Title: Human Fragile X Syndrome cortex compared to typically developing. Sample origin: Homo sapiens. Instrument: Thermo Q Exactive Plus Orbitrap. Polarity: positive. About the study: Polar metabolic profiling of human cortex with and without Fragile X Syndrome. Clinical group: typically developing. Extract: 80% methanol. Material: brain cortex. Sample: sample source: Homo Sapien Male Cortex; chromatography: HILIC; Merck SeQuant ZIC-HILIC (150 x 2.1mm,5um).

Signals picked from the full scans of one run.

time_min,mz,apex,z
12.99,760.079,9.1e4,-
13.02,185.111,5.4e5,-
13.02,215.154,3.6e5,-
13.02,691.225,9.1e4,-
13.02,164.930,6.2e4,-
13.04,884.736,1.6e5,-
13.04,99.092,6.2e4,-
13.04,144.927,5.8e4,-
13.07,988.931,9.9e4,-
13.09,156.158,8.0e4,-
13.09,316.284,8.0e4,-
13.09,143.040,6.7e4,-
13.09,243.186,6.1e4,-
13.09,114.055,5.7e4,-
13.14,175.127,6.8e5,-
13.14,175.097,1.2e5,-
13.14,220.112,1.1e5,-
13.14,660.054,8.3e4,-
13.16,988.700,3.8e5,-
13.16,131.101,9.4e4,-
13.19,884.630,2.0e5,-
13.19,659.746,1.5e5,-
13.19,235.057,1.3e5,-
13.19,180.074,8.8e4,-
13.19,199.169,6.9e4,-
13.19,159.157,5.2e4,-
13.21,349.230,4.8e5,-
13.21,219.083,4.0e5,-
13.21,213.075,1.7e5,-
13.21,933.997,1.1e5,-
13.21,146.081,6.6e4,-
13.21,123.081,5.4e4,-
13.24,175.128,6.0e5,-
13.24,371.212,3.1e5,-
13.24,238.115,2.9e5,-
13.24,933.830,2.7e5,-
13.24,157.108,2.4e5,-
13.24,179.090,2.2e5,-
13.24,393.194,1.2e5,-
13.24,933.553,1.1e5,-
13.24,131.129,9.6e4,-
13.24,371.199,9.2e4,-
13.24,393.181,7.6e4,-
13.24,259.063,6.2e4,-
13.26,114.103,1.6e5,-
13.26,670.717,1.0e5,-
13.26,163.054,6.6e4,-
13.28,175.125,5.4e5,-
13.28,260.172,4.9e5,-
13.28,988.583,1.7e5,-
13.28,712.511,1.3e5,-
13.28,219.070,1.1e5,-
13.28,253.096,7.3e4,-
13.28,295.065,6.4e4,-
13.28,932.881,6.3e4,-
13.28,113.071,5.5e4,-
13.31,112.087,1.8e5,-
13.31,117.074,9.9e4,-
13.31,98.060,6.1e4,-
13.33,215.154,5.5e5,-
13.33,122.076,4.4e5,-
13.33,292.198,1.4e5,-
13.33,241.065,7.0e4,-
13.36,988.525,1.8e5,-
13.36,175.136,8.5e4,-
13.36,252.163,7.3e4,-
13.36,130.590,6.7e4,-
13.38,714.476,5.7e4,-
13.40,175.113,3.3e5,-
13.45,988.467,1.1e5,-
13.45,988.820,1.1e5,-
13.45,933.609,1.0e5,-
13.48,253.216,4.2e4,-
13.53,712.605,1.2e5,-
13.53,99.092,7.2e4,-
13.55,109.076,4.7e4,-
13.57,933.941,1.5e5,-
13.57,988.642,1.1e5,-
13.57,933.887,1.1e5,-
13.57,201.973,7.3e4,-
13.60,158.083,8.9e4,-
13.60,670.807,7.6e4,-
13.60,186.114,6.0e4,-
13.62,714.809,4.9e4,-
13.62,101.108,4.1e4,-
13.65,143.154,5.2e4,-
13.72,884.892,8.9e4,-
13.74,775.956,7.3e4,-
13.77,144.113,6.1e4,-
13.77,96.958,4.4e4,-
13.77,124.044,4.1e4,-
13.79,988.761,7.1e4,-
13.79,158.118,4.4e4,-
13.79,212.164,3.7e4,-
13.82,185.111,7.6e5,-
13.82,243.185,1.1e5,-
13.82,691.164,8.7e4,-
13.82,988.583,8.7e4,-
13.82,159.075,8.2e4,-
13.82,253.216,5.2e4,-
13.82,169.134,4.7e4,-
13.84,933.829,1.1e5,-
13.84,118.091,5.9e4,-
13.84,212.106,4.9e4,-
13.84,124.076,4.3e4,-
13.84,118.083,4.0e4,-
13.87,106.087,4.0e4,-
13.87,169.086,3.9e4,-
13.87,242.175,3.6e4,-
13.89,933.941,1.2e5,-
13.89,203.007,1.2e5,-
13.89,305.218,5.4e4,-
13.89,182.928,3.9e4,-
13.92,176.961,4.1e4,-
13.92,115.054,3.8e4,-
13.92,153.091,3.6e4,-
13.94,126.055,3.4e4,-
13.96,164.128,3.9e4,-
13.99,988.466,9.4e4,-
14.01,271.227,3.6e4,-
14.04,170.118,4.6e4,-
14.06,185.082,3.5e4,-
14.09,140.004,4.9e4,-
14.09,98.060,3.3e4,-
14.11,255.232,4.2e4,-
14.11,136.112,3.8e4,-
14.11,180.067,3.3e4,-
14.13,220.925,1.0e5,-
14.13,933.774,9.1e4,-
14.13,133.105,5.3e4,-
14.16,670.777,7.6e4,-
14.16,177.958,4.0e4,-
14.16,134.118,3.6e4,-
14.16,325.143,3.3e4,-
14.21,142.948,1.3e5,-
14.21,365.207,4.5e4,-
14.21,160.170,3.5e4,-
14.23,238.167,3.4e4,-
14.23,155.118,3.1e4,-
14.26,691.072,4.8e4,-
14.26,125.020,4.4e4,-
14.30,988.878,7.2e4,-
14.30,181.031,5.1e4,-
14.30,74.099,3.6e4,-
14.33,180.138,3.7e4,-
14.38,115.055,4.2e4,-
14.38,153.091,3.7e4,-
14.40,219.174,4.8e4,-
14.40,313.176,4.3e4,-
14.40,97.065,4.2e4,-
14.40,111.117,3.9e4,-
14.40,98.060,3.3e4,-
14.43,988.642,7.1e4,-
14.43,144.102,3.2e4,-
14.45,933.886,7.5e4,-
14.45,988.584,5.6e4,-
14.45,133.097,5.4e4,-
14.45,182.009,3.6e4,-
14.48,884.682,8.7e4,-
14.48,164.067,4.0e4,-
14.50,154.948,4.4e4,-
14.50,98.072,3.8e4,-
14.50,167.154,3.5e4,-
14.52,220.133,2.8e4,-
14.55,99.092,5.4e4,-
14.55,186.114,4.9e4,-
14.55,156.050,3.9e4,-
14.55,325.143,3.7e4,-
14.55,120.024,3.6e4,-
14.57,884.840,6.2e4,-
14.57,125.020,4.3e4,-
14.57,212.105,4.1e4,-
14.60,118.091,4.6e4,-
14.60,126.055,4.2e4,-
14.60,134.118,3.9e4,-
14.60,107.086,3.9e4,-
14.62,933.720,1.4e5,-
14.62,140.126,3.9e4,-
14.62,242.175,3.8e4,-
14.62,155.107,3.4e4,-
14.65,133.105,3.3e4,-
14.67,933.941,8.3e4,-
14.67,79.022,3.6e4,-
14.69,365.207,3.4e4,-
14.69,202.922,2.9e4,-
14.72,111.117,5.0e4,-
14.72,143.154,4.1e4,-
14.72,166.123,3.8e4,-
14.72,180.067,3.2e4,-
14.77,137.025,4.5e4,-
14.77,272.185,4.4e4,-
14.79,933.831,1.2e5,-
14.79,212.164,4.8e4,-
14.79,271.227,4.4e4,-
14.79,186.185,3.8e4,-
14.79,420.331,3.6e4,-
14.82,124.076,5.8e4,-
14.82,159.075,5.0e4,-
14.82,118.091,4.7e4,-
14.84,988.582,9.3e4,-
14.89,139.050,4.4e4,-
14.89,154.948,4.2e4,-
14.89,233.968,4.1e4,-
14.89,319.234,3.9e4,-
14.91,129.070,3.4e4,-
14.94,275.208,1.2e5,-
14.94,212.106,4.4e4,-
14.96,212.087,5.1e4,-
14.99,133.105,5.1e4,-
14.99,251.070,3.8e4,-
15.01,192.138,3.0e4,-
15.04,172.146,4.4e4,-
15.04,169.086,3.9e4,-
15.04,374.903,3.8e4,-
15.04,155.107,3.2e4,-
15.06,141.051,4.1e4,-
15.06,126.055,3.9e4,-
15.06,168.138,3.3e4,-
15.08,193.095,4.5e4,-
15.08,138.091,3.8e4,-
15.08,311.945,3.2e4,-
15.11,139.075,4.7e4,-
15.11,140.126,3.7e4,-
15.13,105.074,5.3e4,-
15.13,98.072,4.0e4,-
15.13,182.009,3.7e4,-
15.13,536.165,3.6e4,-
15.13,148.060,3.5e4,-
15.16,153.091,3.7e4,-
15.18,159.075,4.9e4,-
15.18,92.058,3.9e4,-
15.18,125.020,3.6e4,-
15.18,198.185,3.5e4,-
15.18,115.964,3.2e4,-
15.21,136.112,3.9e4,-
15.21,98.060,3.5e4,-
15.23,118.091,4.4e4,-
15.26,242.175,4.0e4,-
15.28,73.077,3.3e4,-
15.28,143.154,3.0e4,-
15.33,325.143,4.1e4,-
15.33,223.096,4.0e4,-
15.35,109.076,4.5e4,-
15.35,99.056,3.6e4,-
15.35,180.067,3.2e4,-
15.35,192.138,3.2e4,-
15.38,183.102,4.0e4,-
15.38,748.276,3.9e4,-
15.40,153.091,4.1e4,-
15.43,172.146,4.6e4,-
15.43,101.108,4.3e4,-
15.43,134.118,4.3e4,-
15.43,168.138,4.2e4,-
15.43,101.071,3.5e4,-
15.43,142.159,3.1e4,-
15.45,132.077,5.6e5,-
15.45,186.114,6.2e4,-
15.45,127.123,4.9e4,-
15.45,140.126,4.6e4,-
15.50,212.105,5.0e4,-
15.50,933.663,5.0e4,-
15.50,133.097,3.9e4,-
15.52,202.922,4.3e4,-
15.52,374.903,3.8e4,-
15.55,126.091,4.0e4,-
15.55,180.138,3.9e4,-
15.55,157.097,3.0e4,-
15.57,933.889,7.0e4,-
15.57,156.050,4.2e4,-
15.57,222.112,4.1e4,-
15.60,169.086,4.0e4,-
15.62,351.937,3.8e4,-
15.62,174.149,3.4e4,-
15.65,149.096,3.8e4,-
15.67,212.091,1.0e5,-
15.67,143.154,3.9e4,-
15.72,933.664,7.3e4,-
15.77,872.781,5.9e4,-
15.77,272.185,4.0e4,-
15.77,242.175,3.9e4,-
15.77,389.345,3.9e4,-
15.79,186.149,3.4e4,-
15.79,124.044,3.3e4,-
15.79,100.040,3.1e4,-
15.82,222.112,5.0e4,-
15.82,202.922,4.8e4,-
15.82,313.176,4.3e4,-
15.82,92.058,4.0e4,-
15.82,164.067,3.7e4,-
15.82,180.067,3.4e4,-
15.84,132.077,5.8e5,-
15.84,933.716,6.4e4,-
15.84,156.050,3.6e4,-
15.84,193.095,3.5e4,-
15.91,137.071,4.2e4,-
15.96,212.087,5.6e4,-
15.96,722.476,4.6e4,-
15.96,126.055,3.5e4,-
15.96,420.331,3.5e4,-
15.99,212.106,4.9e4,-
15.99,288.955,4.0e4,-
15.99,308.091,3.8e4,-
15.99,144.066,3.5e4,-
15.99,133.097,3.4e4,-
16.01,173.081,4.0e4,-
16.03,365.207,3.9e4,-
16.03,257.968,3.6e4,-
16.06,208.133,3.6e4,-
16.08,136.076,3.6e4,-
16.08,148.060,3.5e4,-
16.08,137.025,3.5e4,-
16.08,127.123,3.2e4,-
16.11,129.048,5.9e4,-
16.11,176.122,3.6e4,-
16.11,118.069,3.5e4,-
16.13,73.077,3.4e4,-
16.13,133.105,3.1e4,-
16.13,161.132,2.9e4,-
16.21,114.956,2.7e4,-
16.23,220.133,3.7e4,-
16.28,884.737,6.0e4,-
16.28,142.159,3.5e4,-
16.35,134.118,3.9e4,-
16.35,115.063,3.1e4,-
16.40,198.001,3.5e4,-
